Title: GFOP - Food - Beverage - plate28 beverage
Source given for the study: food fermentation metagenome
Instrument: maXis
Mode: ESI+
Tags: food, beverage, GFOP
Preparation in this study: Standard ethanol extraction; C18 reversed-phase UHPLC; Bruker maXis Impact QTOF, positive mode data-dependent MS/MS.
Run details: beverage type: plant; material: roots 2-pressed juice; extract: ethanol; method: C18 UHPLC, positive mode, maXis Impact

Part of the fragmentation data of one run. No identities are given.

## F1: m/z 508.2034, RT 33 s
mz,intensity
120.0814,99
121.0860,8
149.0597,4
166.0865,100
167.0894,16

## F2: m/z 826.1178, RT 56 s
mz,intensity
188.0703,24
189.0731,3
203.0520,6
205.0970,14
622.0292,100
623.0321,13

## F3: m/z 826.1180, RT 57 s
mz,intensity
188.0709,24
189.0740,3
203.0523,11
205.0971,13
622.0292,100
623.0325,15
644.0082,4

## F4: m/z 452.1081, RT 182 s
mz,intensity
127.0398,20
149.0204,51
182.9944,18
267.0837,17
311.0735,27
329.0845,100
393.1163,32
395.0956,30

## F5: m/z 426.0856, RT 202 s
mz,intensity
160.0422,16
161.0475,5
164.0148,16
234.0226,100
235.0233,14
236.0143,6

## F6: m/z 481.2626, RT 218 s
mz,intensity
110.0700,6
120.0822,10
173.1287,12
281.1113,8
481.2628,100

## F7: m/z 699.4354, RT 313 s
mz,intensity
247.0847,6
351.1864,6
353.2313,4
369.1954,100
370.1974,23
371.2002,4
387.2042,60
388.2105,10
699.4334,10

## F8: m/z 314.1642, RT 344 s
mz,intensity
122.0371,6
137.0601,100
138.0630,8
177.0905,5
233.0487,6
251.0598,22
269.0697,15

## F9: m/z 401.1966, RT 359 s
mz,intensity
115.9606,4
122.0381,4
131.0498,9
137.0590,100
138.0621,13
145.0659,5
157.1021,4
163.0764,33
164.0774,4
177.0907,10
185.0948,9
217.1188,8

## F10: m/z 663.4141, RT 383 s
mz,intensity
255.0874,5
269.1077,25
270.1103,5
273.0999,8
285.1028,14
287.1173,20
303.1119,9
351.1871,21
353.2050,8
369.1957,100
370.2021,17
387.2063,26
622.0286,6
663.4161,19

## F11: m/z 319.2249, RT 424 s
mz,intensity
103.0558,4
117.0671,4
122.0340,4
131.0491,19
137.0596,100
138.0640,6
145.0627,7
163.0746,23
177.0898,10

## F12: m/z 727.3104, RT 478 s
mz,intensity
81.0729,5
135.1183,13
153.1287,32
203.0349,100
204.0346,9
215.0340,5
355.1526,4

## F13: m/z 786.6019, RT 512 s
mz,intensity
184.0741,100
185.0768,11
786.6002,10

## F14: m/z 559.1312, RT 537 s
mz,intensity
223.0627,12
224.0638,4
226.0476,6
285.0075,5
299.0613,4
300.0699,4
301.0612,8
356.0732,7
357.0685,14
559.1333,100

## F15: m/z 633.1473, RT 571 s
mz,intensity
168.0561,2
223.0641,5
224.0655,4
225.0551,7
268.9975,2
282.0501,3
285.0095,3
287.0057,6
299.0612,7
300.0670,2
301.0585,12
355.0673,10
356.0677,4
357.0685,22
358.0595,4
359.0359,3
371.1083,3
373.1040,5
633.1509,100

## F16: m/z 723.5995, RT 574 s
mz,intensity
723.6005,100

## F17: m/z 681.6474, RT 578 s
mz,intensity
100.1125,8
364.3583,23
365.3612,7
381.3834,100
382.3867,22
383.3921,4
645.6295,96
646.6317,49
647.6349,10
663.6417,10
664.6454,5

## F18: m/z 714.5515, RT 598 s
mz,intensity
233.2274,6
245.2247,5
250.2544,12
262.2520,100
263.2563,22
272.2584,6
280.2633,16
504.4698,4
516.4801,22
517.4867,9
518.4886,8
534.4899,11
535.4929,3
575.5042,8
696.5377,7

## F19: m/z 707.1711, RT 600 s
mz,intensity
224.0622,5
285.0101,3
356.0765,6
357.0640,6
359.0329,4
361.0239,4
373.1009,4
707.1709,100

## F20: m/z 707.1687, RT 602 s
mz,intensity
203.0515,4
223.0629,8
225.0416,6
281.0516,3
284.8106,3
285.0097,4
299.0650,5
301.0598,4
355.0661,5
356.0714,8
357.0718,10
360.0280,4
361.0242,8
381.3844,3
707.1676,100

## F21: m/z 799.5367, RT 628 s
mz,intensity
121.1018,5
184.0756,6
284.8141,7
306.2780,5
519.2897,18
521.3129,16
522.3095,7
659.5995,62
660.6010,25
799.5358,100

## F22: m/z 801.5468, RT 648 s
mz,intensity
190.9061,2
337.2720,2
521.3086,17
522.3087,6
659.5984,12
660.6048,5
801.5478,100

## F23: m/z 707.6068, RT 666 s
mz,intensity
190.9005,1
203.0547,1
705.5878,13
707.6068,100

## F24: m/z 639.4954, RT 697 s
mz,intensity
123.0428,4
283.2635,12
284.2687,5
295.8976,4
311.2934,10
312.2959,4
337.2715,6
639.4951,100

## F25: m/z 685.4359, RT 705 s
mz,intensity
685.4349,100
685.6098,1

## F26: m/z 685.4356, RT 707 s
mz,intensity
685.4352,100

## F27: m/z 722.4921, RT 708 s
mz,intensity
495.2653,8
551.3279,11
552.3311,4
607.3900,10
608.3951,4
663.4542,8
664.4592,4
685.4352,100
686.4388,24

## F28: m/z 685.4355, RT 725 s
mz,intensity
90.9774,2
337.2767,2
615.4951,49
616.4983,19
617.5014,5
683.4496,2
685.4354,100

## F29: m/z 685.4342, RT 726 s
mz,intensity
90.9770,3
313.2704,2
615.4960,63
616.5007,35
617.5053,8
685.4366,100

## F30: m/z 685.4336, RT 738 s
mz,intensity
685.4362,100
